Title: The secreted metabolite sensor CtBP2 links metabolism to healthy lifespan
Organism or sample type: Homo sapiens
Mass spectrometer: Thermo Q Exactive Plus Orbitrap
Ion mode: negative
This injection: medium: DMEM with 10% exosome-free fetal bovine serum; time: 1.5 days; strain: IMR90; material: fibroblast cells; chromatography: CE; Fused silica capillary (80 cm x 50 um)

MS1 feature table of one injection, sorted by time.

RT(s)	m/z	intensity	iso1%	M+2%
250	108.996	3.6e4	-	-
250	76.970	1.5e4	-	-
250	432.856	1.1e4	-	-
251	75.562	1.8e4	-	-
251	96.960	8.3e3	-	-
251	414.845	6.2e3	-	-
251	352.890	6.1e3	-	-
251	683.267	1.0e4	29	-
252	543.365	9.5e3	-	-
252	610.799	2.0e4	8	-
252	512.822	1.8e4	-	-
252	586.854	1.2e4	-	-
253	176.936	2.9e4	-	-
253	488.877	2.4e4	-	-
253	76.970	1.6e4	-	-
254	180.088	3.0e4	-	-
254	609.951	9.0e3	-	-
255	108.996	3.1e4	-	-
255	75.562	1.7e4	-	-
255	605.157	6.5e3	-	-
256	583.175	1.8e5	19	5
256	681.152	6.4e4	20	5
256	779.129	4.1e4	19	-
256	877.107	1.8e4	17	-
259	108.996	3.5e4	-	-
259	176.936	2.7e4	-	-
260	390.900	5.8e4	-	-
260	414.845	7.4e3	-	-
261	158.925	9.3e3	-	-
261	96.960	6.7e3	-	-
261	512.822	2.3e4	-	-
262	76.970	1.4e4	-	-
263	434.239	4.7e4	20	-
263	334.879	1.8e4	-	-
264	108.996	3.5e4	-	-
265	144.992	5.0e3	-	-
266	527.209	2.3e4	-	-
266	467.188	2.0e4	-	-
266	565.165	1.9e4	-	-
266	174.947	3.8e4	-	-
267	108.996	3.5e4	-	-
267	488.877	2.9e4	-	-
267	76.970	1.6e4	-	-
267	586.854	1.5e4	-	-
267	176.936	3.1e4	-	-
269	178.973	6.0e3	-	-
269	432.856	1.0e4	-	-
270	174.947	3.5e4	-	-
270	221.025	7.8e3	-	-
271	216.135	2.5e4	-	-
272	176.936	3.1e4	-	-
272	314.112	4.8e3	-	-
272	244.141	6.3e3	-	-
273	610.799	2.8e4	-	-
274	76.970	1.5e4	-	-
274	681.038	6.8e4	-	-
274	75.562	1.9e4	-	-
274	325.184	9.4e3	26	-
274	409.145	5.5e3	-	-
276	76.970	1.4e4	-	-
276	380.167	1.0e4	-	-
276	207.012	4.9e3	-	-
276	194.946	2.1e5	-	-
276	292.923	1.2e5	-	-
276	176.936	3.1e4	-	-
276	311.168	1.0e4	-	-
276	244.985	5.6e3	-	-
276	242.151	4.9e3	-	-
277	236.903	1.4e4	-	-
278	94.981	4.2e4	-	-
278	176.936	3.0e4	-	-
278	394.183	1.3e4	-	-
278	542.220	5.0e3	-	-
278	134.047	8.3e4	4	-
278	356.103	5.6e4	13	-
278	394.059	2.9e4	15	6
278	593.083	2.5e4	22	-
278	397.129	2.5e4	-	-
278	691.060	1.8e4	16	-
278	76.970	1.8e4	-	-
278	296.082	1.5e4	16	-
278	789.037	1.3e4	18	-
278	495.107	1.1e4	-	-
279	174.947	3.5e4	-	-
279	887.015	7.2e3	-	-
279	457.151	5.9e3	-	-
279	555.994	5.6e3	-	-
279	556.236	2.2e4	19	-
279	654.212	7.8e3	-	-
279	96.960	6.4e3	-	-
280	258.182	1.8e4	14	-
280	244.166	1.1e4	-	-
280	286.188	1.8e4	15	-
280	272.173	7.2e3	-	-
280	216.135	5.8e3	-	-
281	108.996	3.2e4	-	-
281	232.130	5.5e3	-	-
282	254.913	7.3e3	-	-
283	608.836	5.9e3	-	-
284	176.936	2.9e4	-	-
